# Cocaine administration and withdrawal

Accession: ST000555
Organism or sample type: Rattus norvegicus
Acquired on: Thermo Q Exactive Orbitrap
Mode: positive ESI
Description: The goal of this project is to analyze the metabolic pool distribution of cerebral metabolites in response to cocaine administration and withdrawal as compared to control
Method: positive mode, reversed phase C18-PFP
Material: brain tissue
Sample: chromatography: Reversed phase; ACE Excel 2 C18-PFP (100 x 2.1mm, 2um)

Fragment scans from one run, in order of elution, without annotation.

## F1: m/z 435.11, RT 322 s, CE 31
262.18 <358> / 264.24 <366> / 361.07 <365> / 362.53 <404> /
374.92 <386> / 390.52 <434> / 393.52 <581> / 396.16 <439> /
402.84 <786> / 406.06 <485> / 415.17 <868> / 416.74 <428> /
417.43 <1000> / 424.82 <661>

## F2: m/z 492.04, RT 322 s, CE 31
232.05 <78> / 243.33 <123> / 375.58 <80> / 381.32 <232> /
426.89 <271> / 433.64 <91> / 458.81 <533> / 459.91 <155> /
460.90 <178> / 473.22 <369> / 474.21 <1000> / 475.10 <154> /
476.15 <99> / 482.73 <133>

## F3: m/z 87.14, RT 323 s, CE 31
55.05 <1000> / 57.11 <92> / 69.13 <701>

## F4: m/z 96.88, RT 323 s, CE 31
55.14 <466> / 67.12 <277> / 68.35 <335> / 69.14 <203> /
79.28 <898> / 81.11 <1000> / 97.06 <668>

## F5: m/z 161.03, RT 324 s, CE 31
101.23 <21> / 114.16 <28> / 115.15 <31> / 117.14 <116> /
118.14 <26> / 119.17 <28> / 128.25 <138> / 129.01 <1000> /
132.10 <24> / 133.12 <36> / 142.05 <40> / 143.07 <79> /
144.15 <31>

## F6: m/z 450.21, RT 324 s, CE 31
144.50 <42> / 145.11 <225> / 216.57 <154> / 288.90 <414> /
360.85 <86> / 432.35 <174> / 432.99 <1000>

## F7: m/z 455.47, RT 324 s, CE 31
283.23 <25> / 307.09 <33> / 313.31 <29> / 318.13 <64> /
319.13 <34> / 409.31 <36> / 410.48 <32> / 419.22 <24> /
422.69 <93> / 423.39 <70> / 436.40 <165> / 437.18 <1000> /
438.27 <241> / 446.03 <28>

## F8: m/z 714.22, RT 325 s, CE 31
473.03 <433> / 528.20 <86> / 528.90 <1000> / 584.16 <55> /
584.90 <542>

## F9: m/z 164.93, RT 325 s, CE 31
117.94 <23> / 131.94 <247> / 132.95 <1000> / 133.94 <54> /
137.02 <24> / 146.18 <22> / 147.17 <20> / 150.91 <28>

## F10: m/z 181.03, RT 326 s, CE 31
116.07 <26> / 132.25 <44> / 133.14 <636> / 134.13 <1000> /
135.09 <192> / 149.01 <56> / 160.91 <24> / 162.02 <34> /
163.04 <72>

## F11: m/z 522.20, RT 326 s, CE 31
216.10 <44> / 216.82 <111> / 288.91 <497> / 361.01 <127> /
432.85 <105> / 503.72 <29> / 505.00 <1000>

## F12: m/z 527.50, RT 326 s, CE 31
194.90 <150> / 290.40 <149> / 297.36 <158> / 309.10 <151> /
329.43 <133> / 332.19 <304> / 480.02 <137> / 480.84 <259> /
483.25 <133> / 500.24 <231> / 508.38 <131> / 509.19 <1000> /
510.21 <304> / 514.73 <159>

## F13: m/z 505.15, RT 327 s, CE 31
282.16 <314> / 333.61 <626> / 432.44 <475> / 448.42 <452> /
460.18 <344> / 472.05 <548> / 472.95 <655> / 473.58 <514> /
476.92 <540> / 478.42 <414> / 486.07 <771> / 487.17 <1000> /
488.13 <345> / 495.55 <477>

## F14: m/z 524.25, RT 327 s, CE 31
216.75 <69> / 217.75 <38> / 288.44 <51> / 289.05 <157> /
289.92 <224> / 360.99 <44> / 361.90 <88> / 433.10 <23> /
433.91 <89> / 505.30 <142> / 506.06 <1000> / 507.06 <47>

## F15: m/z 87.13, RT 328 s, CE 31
55.09 <1000> / 57.18 <85> / 69.08 <550> / 87.11 <25>

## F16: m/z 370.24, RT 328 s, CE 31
135.02 <285> / 147.19 <264> / 149.16 <262> / 161.16 <368> /
203.20 <570> / 215.31 <322> / 229.29 <250> / 233.29 <389> /
243.21 <748> / 257.30 <305> / 261.13 <355> / 313.19 <393> /
341.12 <312> / 353.28 <1000>

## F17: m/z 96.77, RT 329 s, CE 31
55.24 <1000> / 69.17 <497> / 79.20 <324>

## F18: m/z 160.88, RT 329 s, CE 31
100.28 <31> / 101.14 <29> / 114.13 <45> / 115.13 <43> /
117.03 <137> / 118.06 <43> / 119.15 <31> / 128.04 <175> /
129.10 <1000> / 132.17 <21> / 133.06 <57> / 142.10 <65> /
143.06 <154> / 144.06 <44>

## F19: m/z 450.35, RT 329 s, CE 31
145.07 <149> / 216.11 <65> / 216.75 <65> / 237.23 <35> /
288.84 <361> / 360.46 <32> / 361.10 <155> / 362.38 <25> /
405.04 <40> / 417.37 <91> / 418.31 <36> / 419.31 <37> /
431.30 <94> / 432.91 <1000>

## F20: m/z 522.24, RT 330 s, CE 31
184.06 <190> / 216.70 <118> / 288.33 <51> / 289.03 <399> /
360.81 <127> / 432.48 <36> / 433.14 <71> / 503.89 <41> /
504.91 <1000>

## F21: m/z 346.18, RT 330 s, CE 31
285.02 <35> / 311.27 <214> / 313.04 <65> / 315.09 <21> /
329.07 <1000>

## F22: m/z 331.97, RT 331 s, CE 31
239.43 <165> / 252.87 <169> / 257.08 <274> / 271.14 <246> /
273.18 <188> / 281.37 <159> / 283.27 <175> / 285.02 <600> /
299.04 <1000> / 300.15 <662> / 303.19 <259> / 313.29 <974> /
314.20 <327> / 315.03 <213>

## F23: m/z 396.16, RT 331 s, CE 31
153.10 <122> / 264.87 <55> / 269.37 <140> / 287.35 <502> /
351.12 <27> / 361.32 <124> / 363.23 <49> / 364.38 <40> /
365.22 <21> / 377.29 <64> / 379.19 <1000>

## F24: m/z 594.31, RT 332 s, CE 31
216.40 <116> / 217.06 <48> / 288.19 <69> / 288.96 <750> /
359.58 <25> / 360.27 <32> / 360.93 <228> / 431.83 <45> /
432.88 <250> / 504.18 <20> / 504.93 <165> / 576.47 <248> /
577.07 <1000>

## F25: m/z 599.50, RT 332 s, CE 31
290.97 <231> / 330.92 <223> / 361.88 <537> / 432.66 <181> /
506.30 <281> / 527.46 <736> / 531.47 <243> / 534.98 <469> /
549.35 <266> / 566.92 <345> / 580.73 <867> / 581.36 <1000> /
589.03 <436> / 599.49 <852>

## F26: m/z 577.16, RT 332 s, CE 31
265.10 <230> / 311.77 <116> / 322.46 <83> / 379.23 <86> /
393.31 <76> / 491.37 <79> / 520.29 <167> / 544.49 <177> /
545.46 <190> / 558.55 <1000> / 559.58 <916> / 560.59 <183> /
571.65 <82> / 575.52 <209>

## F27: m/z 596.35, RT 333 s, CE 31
216.45 <58> / 217.07 <41> / 288.35 <72> / 289.00 <338> /
289.93 <313> / 360.92 <131> / 361.93 <115> / 432.92 <119> /
433.91 <156> / 505.43 <77> / 506.07 <121> / 577.46 <349> /
578.11 <1000> / 579.19 <83>

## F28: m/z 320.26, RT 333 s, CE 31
121.15 <128> / 135.15 <134> / 149.18 <174> / 161.17 <176> /
175.11 <284> / 189.19 <172> / 201.23 <127> / 221.19 <151> /
233.22 <125> / 247.14 <132> / 257.12 <120> / 267.36 <214> /
285.33 <250> / 303.31 <1000>

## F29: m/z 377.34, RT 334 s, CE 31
209.18 <313> / 263.31 <124> / 265.01 <146> / 271.61 <99> /
288.18 <136> / 300.12 <203> / 301.24 <224> / 305.43 <280> /
341.34 <176> / 344.23 <498> / 345.37 <690> / 348.11 <97> /
359.01 <1000> / 359.69 <230>

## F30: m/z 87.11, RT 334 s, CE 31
55.07 <1000> / 57.15 <104> / 69.09 <597> / 87.09 <23>

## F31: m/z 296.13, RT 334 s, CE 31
123.09 <31> / 137.15 <20> / 151.06 <25> / 165.07 <26> /
223.23 <26> / 243.20 <89> / 261.16 <130> / 279.27 <1000>

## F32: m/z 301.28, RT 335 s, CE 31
156.29 <1000> / 205.23 <124> / 218.11 <113> / 227.19 <158> /
232.23 <143> / 244.20 <119> / 255.17 <316> / 268.67 <176> /
273.19 <209> / 282.65 <435> / 283.28 <857> / 284.22 <371> /
299.15 <207> / 300.96 <147>

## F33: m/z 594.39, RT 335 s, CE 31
215.97 <23> / 216.87 <98> / 288.40 <87> / 289.08 <446> /
359.37 <23> / 360.26 <23> / 361.00 <173> / 432.91 <195> /
504.54 <73> / 505.26 <69> / 561.39 <122> / 562.43 <32> /
575.27 <26> / 577.00 <1000>

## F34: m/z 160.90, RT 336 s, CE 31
117.06 <87> / 127.96 <79> / 129.02 <1000> / 133.14 <21> /
142.26 <42> / 143.07 <103>

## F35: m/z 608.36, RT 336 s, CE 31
311.25 <79> / 312.38 <50> / 353.28 <52> / 463.39 <49> /
547.50 <36> / 551.29 <43> / 558.48 <56> / 572.49 <66> /
574.46 <49> / 575.39 <142> / 576.56 <47> / 589.24 <225> /
590.25 <1000> / 591.29 <99>

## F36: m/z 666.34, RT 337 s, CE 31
216.74 <143> / 288.40 <281> / 289.07 <742> / 360.31 <106> /
361.05 <283> / 431.26 <166> / 432.80 <393> / 503.72 <57> /
504.93 <291> / 576.21 <97> / 577.02 <156> / 647.49 <43> /
648.50 <241> / 649.18 <1000>

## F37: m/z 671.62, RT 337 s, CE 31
302.04 <326> / 303.16 <214> / 367.34 <676> / 370.24 <341> /
386.87 <214> / 471.17 <259> / 599.61 <532> / 600.69 <271> /
607.22 <288> / 616.83 <421> / 621.23 <310> / 639.44 <461> /
652.57 <1000> / 653.44 <263>

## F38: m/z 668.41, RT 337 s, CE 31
217.01 <65> / 288.43 <79> / 289.04 <317> / 289.98 <265> /
360.97 <101> / 361.98 <138> / 432.79 <153> / 433.84 <220> /
505.10 <92> / 506.05 <181> / 577.16 <62> / 578.02 <97> /
649.37 <123> / 650.10 <1000>

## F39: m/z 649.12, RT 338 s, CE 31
277.31 <88> / 321.35 <79> / 386.46 <87> / 393.20 <80> /
575.59 <90> / 587.61 <88> / 589.78 <106> / 603.45 <114> /
615.56 <196> / 616.63 <164> / 617.59 <104> / 629.68 <284> /
631.15 <162> / 647.50 <1000>

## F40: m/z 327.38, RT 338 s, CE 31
177.14 <128> / 189.17 <141> / 201.21 <128> / 211.09 <109> /
219.06 <109> / 253.20 <114> / 255.18 <146> / 277.26 <108> /
294.29 <225> / 295.17 <253> / 305.58 <127> / 309.17 <1000> /
310.33 <287> / 327.09 <127>

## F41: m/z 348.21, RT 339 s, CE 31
222.98 <36> / 265.17 <34> / 270.77 <34> / 273.12 <45> /
277.23 <59> / 291.21 <79> / 293.13 <41> / 303.10 <52> /
315.21 <50> / 317.06 <39> / 319.21 <48> / 329.23 <94> /
331.01 <1000> / 343.16 <95>

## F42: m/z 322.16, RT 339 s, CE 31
121.12 <29> / 135.18 <37> / 149.15 <28> / 163.20 <30> /
167.16 <27> / 177.16 <40> / 193.17 <34> / 207.22 <60> /
221.16 <99> / 223.27 <33> / 235.21 <41> / 269.25 <109> /
287.27 <133> / 305.24 <1000>

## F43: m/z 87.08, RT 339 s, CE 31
55.18 <1000> / 57.15 <85> / 69.07 <584>

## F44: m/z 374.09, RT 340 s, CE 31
241.13 <45> / 263.25 <55> / 299.24 <42> / 328.16 <48> /
329.37 <52> / 335.24 <64> / 339.33 <288> / 341.11 <290> /
342.00 <71> / 343.30 <155> / 345.09 <105> / 355.16 <301> /
356.96 <1000> / 358.21 <73>

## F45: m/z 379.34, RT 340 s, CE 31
144.26 <46> / 145.00 <165> / 216.41 <91> / 234.15 <31> /
250.98 <44> / 259.38 <39> / 277.26 <44> / 288.89 <206> /
319.21 <93> / 346.33 <97> / 347.31 <126> / 360.91 <1000> /
361.94 <270> / 362.73 <47>

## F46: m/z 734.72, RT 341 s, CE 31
466.17 <252> / 478.36 <239> / 589.43 <470> / 603.08 <272> /
646.96 <321> / 670.21 <312> / 687.61 <285> / 701.44 <708> /
702.60 <501> / 703.50 <337> / 715.56 <1000> / 716.51 <546> /
717.34 <254> / 734.76 <322>

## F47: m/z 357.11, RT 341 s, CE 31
121.14 <26> / 135.20 <30> / 149.13 <22> / 151.18 <23> /
163.23 <21> / 247.26 <344> / 265.22 <1000> / 283.09 <529> /
339.23 <706>

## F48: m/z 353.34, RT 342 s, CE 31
172.99 <218> / 185.01 <135> / 191.01 <178> / 217.23 <135> /
245.18 <139> / 273.16 <133> / 281.15 <134> / 295.65 <143> /
307.20 <219> / 320.43 <212> / 321.29 <396> / 334.66 <344> /
335.43 <1000> / 351.32 <158>

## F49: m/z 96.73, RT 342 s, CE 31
55.26 <939> / 57.23 <349> / 69.15 <1000> / 79.08 <625>

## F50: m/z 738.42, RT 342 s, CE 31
288.28 <168> / 289.03 <822> / 360.85 <490> / 432.84 <459> /
504.02 <60> / 504.99 <344> / 576.41 <108> / 577.15 <180> /
648.64 <107> / 649.32 <99> / 695.38 <123> / 719.52 <95> /
720.29 <44> / 721.04 <1000>

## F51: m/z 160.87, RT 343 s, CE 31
117.00 <87> / 127.99 <83> / 129.01 <1000> / 133.19 <31> /
142.05 <44> / 143.08 <112> / 144.07 <20>

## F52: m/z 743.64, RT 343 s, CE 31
434.46 <246> / 506.24 <175> / 507.20 <187> / 680.73 <173> /
682.43 <226> / 693.03 <201> / 697.23 <253> / 707.23 <178> /
709.91 <215> / 711.43 <510> / 712.49 <274> / 724.93 <1000> /
725.76 <303> / 726.84 <180>

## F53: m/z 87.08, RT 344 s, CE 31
55.13 <1000> / 57.15 <95> / 69.17 <609>

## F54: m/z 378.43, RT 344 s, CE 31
144.92 <124> / 181.09 <121> / 188.99 <318> / 216.80 <199> /
225.00 <231> / 288.99 <284> / 307.01 <159> / 318.96 <182> /
346.35 <226> / 347.32 <406> / 349.05 <154> / 359.33 <136> /
360.60 <538> / 361.23 <1000>

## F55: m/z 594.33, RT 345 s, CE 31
216.54 <156> / 288.40 <216> / 289.02 <691> / 309.41 <84> /
360.91 <259> / 432.86 <236> / 504.90 <207> / 533.55 <98> /
543.73 <68> / 561.37 <885> / 562.43 <152> / 575.44 <159> /
576.49 <380> / 577.11 <1000>

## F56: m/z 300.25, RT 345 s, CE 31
156.43 <154> / 225.17 <62> / 244.76 <63> / 255.12 <238> /
256.36 <62> / 267.08 <686> / 268.08 <68> / 269.06 <217> /
271.01 <396> / 272.05 <76> / 273.10 <94> / 281.19 <146> /
282.52 <306> / 283.15 <1000>

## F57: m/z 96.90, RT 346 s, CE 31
55.21 <242> / 57.09 <687> / 67.04 <202> / 69.15 <1000> /
78.58 <144>

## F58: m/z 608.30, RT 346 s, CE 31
309.38 <36> / 339.32 <46> / 340.40 <48> / 546.72 <31> /
547.55 <31> / 551.32 <42> / 558.41 <67> / 559.49 <42> /
572.58 <41> / 575.45 <122> / 577.43 <72> / 589.09 <161> /
590.20 <1000> / 591.33 <386>

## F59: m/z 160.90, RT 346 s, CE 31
117.14 <48> / 128.02 <61> / 129.02 <1000> / 143.04 <58>

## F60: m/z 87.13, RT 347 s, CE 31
55.08 <1000> / 57.10 <109> / 69.15 <601> / 87.18 <24>

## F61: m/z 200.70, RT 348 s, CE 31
129.03 <105> / 143.18 <905> / 154.17 <1000> / 155.07 <236> /
157.04 <94> / 159.21 <133> / 165.12 <107> / 168.08 <404> /
169.17 <914> / 171.96 <97> / 173.00 <132> / 182.18 <465> /
183.12 <986> / 184.26 <116>

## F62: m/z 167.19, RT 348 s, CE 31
120.08 <26> / 135.04 <1000> / 152.85 <33>

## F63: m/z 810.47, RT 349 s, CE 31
288.89 <1000> / 360.48 <226> / 432.78 <628> / 504.28 <250> /
505.11 <346> / 551.24 <316> / 552.25 <717> / 577.04 <242> /
649.16 <201> / 721.02 <178> / 749.44 <355> / 750.55 <174> /
751.38 <465> / 793.20 <829>

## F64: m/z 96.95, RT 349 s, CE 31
55.18 <1000> / 69.21 <355> / 79.22 <539>

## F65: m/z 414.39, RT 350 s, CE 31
171.04 <75> / 188.99 <93> / 301.16 <1000> / 302.10 <176> /
305.34 <21> / 321.34 <27> / 353.08 <20> / 369.25 <32> /
371.12 <29> / 381.17 <57> / 382.27 <34> / 383.31 <27> /
395.26 <23> / 397.25 <25>

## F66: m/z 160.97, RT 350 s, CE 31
114.11 <25> / 117.06 <91> / 128.92 <1000> / 133.21 <37> /
142.03 <47> / 143.05 <107> / 144.19 <55>

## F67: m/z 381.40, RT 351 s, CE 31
221.17 <148> / 223.20 <143> / 251.23 <305> / 266.22 <174> /
273.43 <236> / 325.39 <368> / 339.17 <460> / 340.11 <425> /
344.92 <357> / 348.36 <248> / 349.34 <1000> / 355.11 <126> /
363.08 <621> / 367.05 <446>

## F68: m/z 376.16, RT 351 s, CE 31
359.05 <1000>

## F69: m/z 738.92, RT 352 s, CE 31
289.02 <362> / 473.16 <570> / 597.52 <405> / 674.34 <642> /
675.28 <382> / 678.22 <350> / 679.42 <549> / 695.30 <1000> /
705.41 <958> / 706.62 <400> / 707.44 <467> / 719.67 <680> /
720.76 <777> / 721.58 <570>

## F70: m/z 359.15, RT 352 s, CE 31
299.12 <58> / 341.31 <1000>

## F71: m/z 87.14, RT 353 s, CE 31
55.10 <1000> / 57.20 <93> / 69.16 <513>

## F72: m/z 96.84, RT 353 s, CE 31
55.09 <1000> / 69.10 <450> / 70.25 <232> / 78.86 <122> /
88.11 <98> / 97.03 <256>

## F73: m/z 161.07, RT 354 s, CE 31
117.07 <32> / 129.02 <1000> / 143.06 <32>

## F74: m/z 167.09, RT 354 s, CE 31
134.99 <1000> / 152.86 <29>

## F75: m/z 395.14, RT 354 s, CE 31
153.02 <1000> / 263.84 <34> / 264.74 <334>

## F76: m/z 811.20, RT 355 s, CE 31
417.29 <1000>

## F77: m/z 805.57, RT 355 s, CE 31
521.26 <564> / 607.05 <558> / 678.66 <504> / 699.76 <650> /
738.21 <638> / 744.91 <540> / 745.79 <591> / 763.58 <740> /
766.89 <667> / 785.95 <634> / 788.65 <558> / 789.89 <1000> /
792.86 <959> / 805.52 <741>

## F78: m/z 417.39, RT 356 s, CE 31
175.14 <87> / 216.07 <23> / 279.18 <28> / 292.29 <24> /
305.27 <1000> / 306.30 <215> / 307.16 <35> / 356.90 <40> /
371.28 <73> / 388.53 <22>

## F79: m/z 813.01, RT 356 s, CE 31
417.32 <1000> / 418.29 <135>

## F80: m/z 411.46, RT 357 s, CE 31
183.22 <193> / 215.24 <261> / 241.02 <249> / 287.10 <195> /
313.42 <263> / 351.17 <732> / 364.62 <235> / 367.41 <422> /
379.30 <563> / 380.95 <234> / 382.50 <799> / 392.97 <1000> /
394.63 <378> / 396.20 <213>

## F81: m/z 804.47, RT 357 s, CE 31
563.08 <221> / 607.30 <429> / 697.33 <238> / 705.71 <290> /
741.01 <235> / 743.25 <1000> / 745.78 <299> / 753.60 <223> /
757.27 <203> / 771.37 <557> / 785.51 <655> / 786.25 <298> /
787.54 <663> / 802.71 <497>

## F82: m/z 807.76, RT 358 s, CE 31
474.62 <544> / 569.11 <495> / 609.89 <927> / 621.95 <496> /
732.67 <593> / 747.13 <561> / 748.53 <728> / 759.56 <1000> /
762.31 <729> / 765.27 <500> / 776.11 <724> / 789.56 <712> /
790.41 <591> / 807.97 <580>

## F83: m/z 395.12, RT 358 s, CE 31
153.05 <1000> / 264.16 <73> / 264.84 <262>

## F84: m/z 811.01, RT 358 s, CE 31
416.44 <110> / 417.36 <1000>

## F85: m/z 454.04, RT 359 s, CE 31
363.98 <574> / 381.18 <348> / 393.07 <344> / 406.85 <350> /
407.46 <428> / 408.23 <394> / 409.09 <620> / 410.97 <346> /
421.10 <1000> / 422.11 <476> / 424.92 <490> / 435.25 <905> /
436.20 <593> / 437.34 <505>

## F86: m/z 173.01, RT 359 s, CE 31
141.09 <1000>

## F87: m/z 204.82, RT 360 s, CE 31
149.10 <66> / 158.08 <124> / 159.09 <60> / 160.14 <133> /
161.05 <1000> / 162.13 <56> / 163.16 <98> / 170.08 <227> /
171.89 <74> / 173.03 <176> / 177.07 <97> / 178.96 <178> /
186.16 <134> / 187.08 <750>

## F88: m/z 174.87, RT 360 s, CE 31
143.01 <1000>

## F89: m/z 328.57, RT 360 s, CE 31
295.00 <29> / 296.68 <1000> / 314.53 <98>

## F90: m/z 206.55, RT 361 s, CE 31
147.17 <154> / 149.06 <121> / 161.11 <363> / 162.01 <358> /
163.03 <698> / 173.95 <800> / 174.98 <1000> / 177.01 <557> /
178.03 <131> / 179.03 <536> / 188.29 <161> / 189.14 <369> /
191.12 <155> / 195.04 <159>

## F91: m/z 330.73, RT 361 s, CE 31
297.74 <301> / 298.74 <1000> / 315.76 <41> / 316.58 <85>
